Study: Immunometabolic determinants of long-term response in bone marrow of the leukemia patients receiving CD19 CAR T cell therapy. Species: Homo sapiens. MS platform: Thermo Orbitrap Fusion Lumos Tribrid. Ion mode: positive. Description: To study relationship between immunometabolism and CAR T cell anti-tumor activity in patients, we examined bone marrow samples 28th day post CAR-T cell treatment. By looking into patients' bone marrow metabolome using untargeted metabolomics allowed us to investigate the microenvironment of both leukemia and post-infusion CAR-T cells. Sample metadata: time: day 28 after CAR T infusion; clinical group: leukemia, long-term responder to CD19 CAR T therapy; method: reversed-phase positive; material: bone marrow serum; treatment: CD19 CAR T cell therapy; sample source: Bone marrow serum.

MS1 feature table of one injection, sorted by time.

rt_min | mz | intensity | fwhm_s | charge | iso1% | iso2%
11.18 | 178.2869 | 2.9e6 | 5 | - | - | -
11.18 | 563.4061 | 2.7e6 | 2 | - | - | -
11.18 | 414.2179 | 2.6e6 | 3 | - | - | -
11.18 | 582.2073 | 1.8e6 | 3 | 1 | 53 | -
11.18 | 223.0639 | 1.8e6 | 3 | - | - | -
11.18 | 339.2894 | 1.7e6 | 3 | - | - | -
11.18 | 228.6249 | 1.4e6 | 3 | - | - | -
11.18 | 253.1047 | 1.4e6 | 8 | - | - | -
11.18 | 776.5397 | 1.1e6 | 3 | - | - | -
11.18 | 844.5828 | 9.1e5 | 7 | - | - | -
11.18 | 357.3000 | 8.7e5 | 3 | - | - | -
11.18 | 562.1485 | 8.7e5 | 3 | - | - | -
11.18 | 613.4438 | 7.9e5 | 5 | - | - | -
11.19 | 379.2823 | 3.3e6 | 3 | - | - | -
11.19 | 228.1262 | 2.8e6 | 4 | - | - | -
11.19 | 338.1575 | 2.6e6 | 4 | - | - | -
11.19 | 413.2190 | 1.8e6 | 3 | - | - | -
11.19 | 537.4139 | 1.3e6 | 4 | - | - | -
11.19 | 777.5414 | 1.3e6 | 5 | - | - | -
11.19 | 396.1992 | 1.3e6 | 6 | - | - | -
11.19 | 718.9025 | 9.9e5 | 6 | - | - | -
11.19 | 248.1400 | 9.6e5 | 3 | - | - | -
11.19 | 378.2487 | 6.8e5 | 12 | - | - | -
11.21 | 122.0964 | 5.1e6 | 8 | - | - | -
11.21 | 132.5312 | 8.7e5 | 13 | - | - | -
11.21 | 753.5232 | 7.9e5 | 4 | - | - | -
11.21 | 879.6069 | 7.4e5 | 8 | - | - | -
11.22 | 514.2409 | 4.7e6 | 3 | 1 | 40 | -
11.22 | 447.3468 | 2.2e6 | 3 | - | - | -
11.22 | 504.2650 | 1.9e6 | 2 | - | - | -
11.22 | 535.2522 | 1.3e6 | 3 | - | - | -
11.22 | 125.9722 | 9.1e5 | 13 | - | - | -
11.22 | 114.0165 | 9.0e5 | 9 | - | - | -
11.22 | 334.9119 | 8.6e5 | 12 | - | - | -
11.22 | 815.3647 | 7.6e5 | 3 | - | - | -
11.22 | 885.4925 | 7.4e5 | 12 | - | - | -
11.22 | 763.0306 | 7.2e5 | 6 | - | - | -
11.23 | 116.9619 | 5.2e6 | 13 | - | - | -
11.23 | 503.4097 | 3.2e6 | 4 | 1 | 34 | -
11.23 | 595.3505 | 1.5e6 | 5 | - | - | -
11.23 | 391.3571 | 1.3e6 | 4 | - | - | -
11.23 | 748.5205 | 8.9e5 | 11 | - | - | -
11.23 | 102.5085 | 8.7e5 | 21 | - | - | -
11.23 | 342.2275 | 7.3e5 | 30 | - | - | -
11.23 | 565.5667 | 7.3e5 | 8 | - | - | -
11.23 | 161.9696 | 7.2e5 | 26 | - | - | -
11.23 | 167.1067 | 7.2e5 | 29 | - | - | -
11.24 | 596.3492 | 3.1e6 | 3 | - | - | -
11.24 | 539.4307 | 2.5e6 | 4 | - | - | -
11.24 | 556.4574 | 1.6e6 | 3 | - | - | -
11.24 | 748.1216 | 1.1e6 | 3 | - | - | -
11.24 | 584.4893 | 1.0e6 | 7 | - | - | -
11.24 | 756.7278 | 1.0e6 | 6 | - | - | -
11.24 | 770.0313 | 8.5e5 | 9 | - | - | -
11.24 | 209.0129 | 8.2e5 | 9 | - | - | -
11.24 | 319.1940 | 8.0e5 | 13 | - | - | -
11.25 | 178.2898 | 3.6e6 | 3 | - | - | -
11.25 | 226.1803 | 2.0e6 | 3 | - | - | -
11.25 | 209.1536 | 1.1e6 | 7 | - | - | -
11.25 | 565.3711 | 1.1e6 | 3 | - | - | -
11.26 | 491.3709 | 4.2e6 | 6 | 1 | 26 | -
11.26 | 140.9957 | 3.4e6 | 90 | - | - | -
11.26 | 433.3676 | 2.9e6 | 4 | 1 | 45 | -
11.26 | 526.3069 | 2.6e6 | 5 | 1 | 36 | -
11.26 | 525.3078 | 1.7e6 | 3 | - | - | -
11.26 | 415.3575 | 1.6e6 | 3 | - | - | -
11.26 | 188.9786 | 9.6e5 | 38 | - | - | -
11.26 | 267.1591 | 8.9e5 | 27 | - | - | -
11.26 | 114.0913 | 8.8e5 | 32 | - | - | -
11.26 | 350.3265 | 7.8e5 | 9 | - | - | -
11.26 | 801.5494 | 7.4e5 | 6 | - | - | -
11.26 | 787.5431 | 7.1e5 | 5 | - | - | -
11.26 | 793.5555 | 7.0e5 | 9 | - | - | -
11.27 | 598.3645 | 1.4e6 | 3 | - | - | -
11.27 | 541.4474 | 1.0e6 | 4 | - | - | -
11.27 | 299.2583 | 8.2e5 | 2 | - | - | -
11.27 | 806.3588 | 7.9e5 | 8 | - | - | -
11.28 | 186.9811 | 5.5e6 | 103 | - | - | -
11.28 | 777.1407 | 9.6e5 | 9 | - | - | -
11.28 | 835.9783 | 8.7e5 | 4 | - | - | -
11.28 | 730.3118 | 8.5e5 | 4 | - | - | -
11.28 | 739.7182 | 7.1e5 | 4 | - | - | -
11.28 | 112.5195 | 1.3e6 | 6 | - | - | -
11.28 | 292.8878 | 7.8e5 | 7 | - | - | -
11.29 | 794.5550 | 7.8e5 | 8 | - | - | -
11.29 | 120.0254 | 7.2e5 | 17 | - | - | -
11.30 | 143.9590 | 2.4e6 | 103 | - | - | -
11.30 | 739.1173 | 7.0e5 | 4 | - | - | -
11.30 | 554.4783 | 6.9e5 | 8 | - | - | -
11.31 | 178.2887 | 3.4e6 | 2 | - | - | -
11.31 | 377.1667 | 1.3e6 | 29 | - | - | -
11.32 | 228.1960 | 2.0e6 | 4 | - | - | -
11.32 | 142.9911 | 1.5e6 | 34 | - | - | -
11.32 | 300.1808 | 1.4e6 | 29 | - | - | -
11.32 | 145.9544 | 1.2e6 | 39 | - | - | -
11.32 | 244.1907 | 1.1e6 | 2 | - | - | -
11.32 | 768.7366 | 8.3e5 | 7 | - | - | -
11.33 | 577.4826 | 3.6e6 | 3 | - | - | -
11.33 | 476.2855 | 1.9e6 | 27 | - | - | -
11.33 | 274.1650 | 1.4e6 | 32 | - | - | -
